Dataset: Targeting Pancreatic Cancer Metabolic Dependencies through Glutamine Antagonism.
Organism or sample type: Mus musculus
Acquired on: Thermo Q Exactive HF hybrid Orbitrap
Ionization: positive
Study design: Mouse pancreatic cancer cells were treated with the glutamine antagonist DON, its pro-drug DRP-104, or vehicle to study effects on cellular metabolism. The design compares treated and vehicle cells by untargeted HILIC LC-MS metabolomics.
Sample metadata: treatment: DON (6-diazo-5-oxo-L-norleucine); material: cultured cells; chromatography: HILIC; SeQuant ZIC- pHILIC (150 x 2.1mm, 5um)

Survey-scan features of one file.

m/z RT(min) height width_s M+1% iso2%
465.316 2.99 1.0e5 30 - -
173.165 2.99 7.4e4 11 - -
251.164 2.99 7.1e4 23 - -
321.314 2.99 6.8e4 13 - -
112.076 2.99 5.9e4 16 - -
121.980 3.01 2.6e5 17 - -
78.067 3.01 2.1e5 19 - -
487.925 3.01 1.4e5 20 - -
211.133 3.01 1.0e5 23 - -
177.127 3.01 9.0e4 13 - -
325.221 3.01 6.8e4 7 - -
584.427 3.01 5.1e4 21 - -
122.003 3.04 2.2e5 10 - -
78.079 3.04 2.0e5 8 - -
556.396 3.04 2.0e5 34 34 -
109.101 3.04 1.4e5 23 - -
434.339 3.04 1.3e5 39 - -
319.226 3.04 1.0e5 18 - -
230.248 3.04 9.9e4 23 - -
301.216 3.04 8.4e4 32 - -
357.955 3.04 6.7e4 15 - -
452.276 3.04 6.7e4 26 - -
218.138 3.04 6.5e4 5 - -
88.022 3.06 2.2e5 22 - -
198.185 3.06 1.3e5 18 - -
749.624 3.06 1.2e5 12 - -
241.154 3.06 9.4e4 30 - -
78.092 3.06 9.1e4 32 - -
337.236 3.06 9.0e4 19 - -
432.279 3.06 8.6e4 12 - -
303.173 3.06 6.9e4 6 - -
340.233 3.06 6.3e4 9 - -
778.571 3.06 5.8e4 21 - -
440.313 3.08 1.8e5 33 - -
323.205 3.08 1.3e5 12 - -
213.159 3.08 5.6e4 5 - -
185.128 3.08 4.7e4 14 - -
121.960 3.10 2.2e5 18 - -
343.295 3.10 1.4e5 17 - -
388.253 3.10 1.4e5 14 - -
